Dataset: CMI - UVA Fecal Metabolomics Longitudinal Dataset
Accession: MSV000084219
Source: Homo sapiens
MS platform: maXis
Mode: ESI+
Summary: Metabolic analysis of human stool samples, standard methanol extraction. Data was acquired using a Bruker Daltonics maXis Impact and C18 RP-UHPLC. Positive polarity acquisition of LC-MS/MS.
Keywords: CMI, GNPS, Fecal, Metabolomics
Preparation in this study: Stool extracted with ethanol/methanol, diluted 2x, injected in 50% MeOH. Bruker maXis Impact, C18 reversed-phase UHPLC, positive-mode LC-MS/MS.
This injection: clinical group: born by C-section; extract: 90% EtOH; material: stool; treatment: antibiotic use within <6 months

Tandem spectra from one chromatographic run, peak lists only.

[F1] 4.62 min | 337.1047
Vs above 60% of base peak:
337.1068
S 25-60%:
335.2196
W below 5%:
157.0191 295.1220 335.1635 147.1158 290.1449 190.1256 211.0614 151.0771 290.1961 81.0581 264.1939 317.2070

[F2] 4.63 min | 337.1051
Vs above 60% of base peak:
337.1055 335.2203
W below 5%:
290.1725 335.1003 321.2542 328.1075 225.0788 171.0856 173.1095 179.1422 169.1125 141.1315 161.0165 253.1916

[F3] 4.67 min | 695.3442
Vs above 60% of base peak:
293.1288 120.0799 474.2030 146.0611
S 25-60%:
337.1038 329.1466 227.0587 236.1044
M 5-25%:
265.1289 367.1961 118.0659 119.0745 446.2189 222.1475

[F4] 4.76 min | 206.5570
Vs above 60% of base peak:
105.0335
S 25-60%:
178.9998
M 5-25%:
197.0116 160.9896 204.0551 77.0375 198.0159 196.0536 106.0407
W below 5%:
200.9876 110.9482 104.9333 180.0067 95.0484

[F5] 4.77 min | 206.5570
Vs above 60% of base peak:
105.0329
M 5-25%:
179.0020 197.0127 77.0392 106.0350 204.0529
W below 5%:
160.9876 198.0177 203.0190 95.0539 163.9842 165.9944 148.0773 133.1007

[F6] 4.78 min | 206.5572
Vs above 60% of base peak:
105.0334
S 25-60%:
197.0117
M 5-25%:
106.0361 179.0011 77.0382 117.0025 180.0030 160.9950
W below 5%:
95.0506 150.9821 195.0135 125.9709 180.9971 198.0150

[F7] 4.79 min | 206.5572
Vs above 60% of base peak:
105.0333
M 5-25%:
197.0127 179.0010 106.0371
W below 5%:
198.0190 195.0475 160.9909 204.0531 148.0900 77.0379 95.0524 200.0036 120.9812 161.9984

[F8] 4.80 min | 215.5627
Vs above 60% of base peak:
105.0332
S 25-60%:
197.0123
M 5-25%:
160.9918 179.0026 204.0563 77.0384 195.0468 106.0364
W below 5%:
173.2262 119.0046 116.9695 166.9993 173.1564 179.9919

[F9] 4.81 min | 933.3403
Vs above 60% of base peak:
619.2267
S 25-60%:
469.0498 620.2305
M 5-25%:
179.0008 160.9895 451.0386 470.0462 149.0583 197.0121 215.0243 337.1090 249.0445 327.0500 267.0549

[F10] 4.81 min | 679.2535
Vs above 60% of base peak:
365.1362
S 25-60%:
337.1065
M 5-25%:
619.2181 366.1427 338.1092 620.2223 160.9887 149.0594 677.1905 105.0318 635.1889
W below 5%:
166.0908 371.0835 621.3571

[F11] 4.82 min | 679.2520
Vs above 60% of base peak:
365.1353
S 25-60%:
337.1052
M 5-25%:
366.1419 619.2223 338.1107
W below 5%:
215.0238 149.0620 365.1916 469.0421 677.3521 622.2346 367.1482 620.2176 593.2551

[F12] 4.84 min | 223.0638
Vs above 60% of base peak:
209.0162 190.9985 105.0318
S 25-60%:
192.9934 195.1510 163.0251 172.0681 187.0065 80.0545 193.9846 165.1321 202.0488 207.0333 87.1024
